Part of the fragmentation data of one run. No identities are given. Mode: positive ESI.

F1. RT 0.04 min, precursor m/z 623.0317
# mass/charge,I(rel)
125.988,5
269.934,5
287.948,5
289.945,6
331.955,11
351.958,9
373.961,5
393.969,19
413.977,13
415.971,13
455.986,19
457.986,6
475.995,25
477.986,37
540.007,96
541.009,13
558.017,33
623.031,100

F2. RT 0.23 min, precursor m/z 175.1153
# mass/charge,I(rel)
98.035,9
98.056,11
99.040,6
112.082,26
113.084,6
114.098,7
116.064,83
117.067,14
129.115,8
130.070,26
130.092,100
131.087,22
141.036,6
141.060,5
158.084,27
175.116,40

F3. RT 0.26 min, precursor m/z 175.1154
# mass/charge,I(rel)
97.067,8
98.053,15
99.035,6
112.078,21
113.065,7
116.064,41
118.081,21
130.064,13
130.092,100
132.065,8
139.095,5
158.093,19
175.113,30

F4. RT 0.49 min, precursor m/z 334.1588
# mass/charge,I(rel)
103.051,7
107.045,5
120.077,100
121.080,40
127.048,5
157.131,5
158.091,5
166.082,31
167.084,13
173.087,11
173.129,31
174.130,5
183.107,6
187.085,6
187.141,15
189.083,7
201.115,14
221.073,5

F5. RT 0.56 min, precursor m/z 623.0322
# mass/charge,I(rel)
287.945,6
289.939,6
291.939,6
331.953,11
351.956,10
353.949,5
391.976,6
393.969,23
413.975,13
415.973,16
455.986,18
457.977,7
475.990,26
477.986,39
540.004,100
541.008,18
558.014,35
623.032,99

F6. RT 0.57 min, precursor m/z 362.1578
# mass/charge,I(rel)
102.049,19
120.074,26
132.098,27
141.097,29
148.054,20
155.116,17
156.101,25
166.082,19
181.095,20
183.107,36
185.052,100
187.104,20
187.140,88
201.120,98
203.064,25
212.089,40
215.134,31
280.128,19

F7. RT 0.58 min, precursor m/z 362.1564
# mass/charge,I(rel)
120.076,14
132.099,13
141.099,14
143.042,11
143.116,11
155.116,31
157.056,12
166.082,24
183.107,27
185.054,100
187.090,12
187.112,15
187.141,52
201.122,64
203.059,15
215.136,28
231.063,11
231.096,12

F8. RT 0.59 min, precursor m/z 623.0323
# mass/charge,I(rel)
287.945,5
289.940,9
331.951,16
333.945,6
351.959,8
353.954,6
393.969,23
413.978,18
415.973,14
455.977,13
457.984,7
475.993,27
477.988,38
478.987,6
540.005,93
541.002,11
558.017,35
623.032,100

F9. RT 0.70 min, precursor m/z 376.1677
# mass/charge,I(rel)
130.043,11
130.080,11
132.103,10
136.071,15
138.084,12
143.118,12
148.055,10
156.101,13
157.057,15
166.043,10
181.056,33
183.108,32
184.095,14
197.127,22
201.119,100
202.126,13
215.143,11
217.078,36

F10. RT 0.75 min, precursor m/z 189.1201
# mass/charge,I(rel)
99.033,8
115.050,36
116.040,5
117.008,5
117.058,22
118.059,100
119.061,10
130.063,14
132.098,16
134.056,6
142.063,20
143.070,63
144.074,15
145.071,8
146.057,45
154.019,5
160.071,7
170.048,13

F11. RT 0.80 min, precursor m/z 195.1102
# mass/charge,I(rel)
95.018,6
98.053,100
102.014,5
103.042,9
107.043,9
108.054,7
110.074,5
114.036,5
134.035,6
134.972,7
135.043,13
138.022,6
181.095,8
186.085,6
193.041,5
193.091,6

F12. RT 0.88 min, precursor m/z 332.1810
# mass/charge,I(rel)
98.018,8
102.047,8
116.065,13
127.083,21
142.082,33
142.116,9
149.053,14
152.065,8
169.093,13
173.090,11
175.066,8
183.108,19
185.161,14
187.065,10
187.103,100
188.110,10
198.072,8
215.102,10

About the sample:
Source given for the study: animalia
Instrument: maXis
Preparation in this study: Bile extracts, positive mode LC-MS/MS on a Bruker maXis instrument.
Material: bile
Method: positive mode LC-MS/MS, maXis
Study: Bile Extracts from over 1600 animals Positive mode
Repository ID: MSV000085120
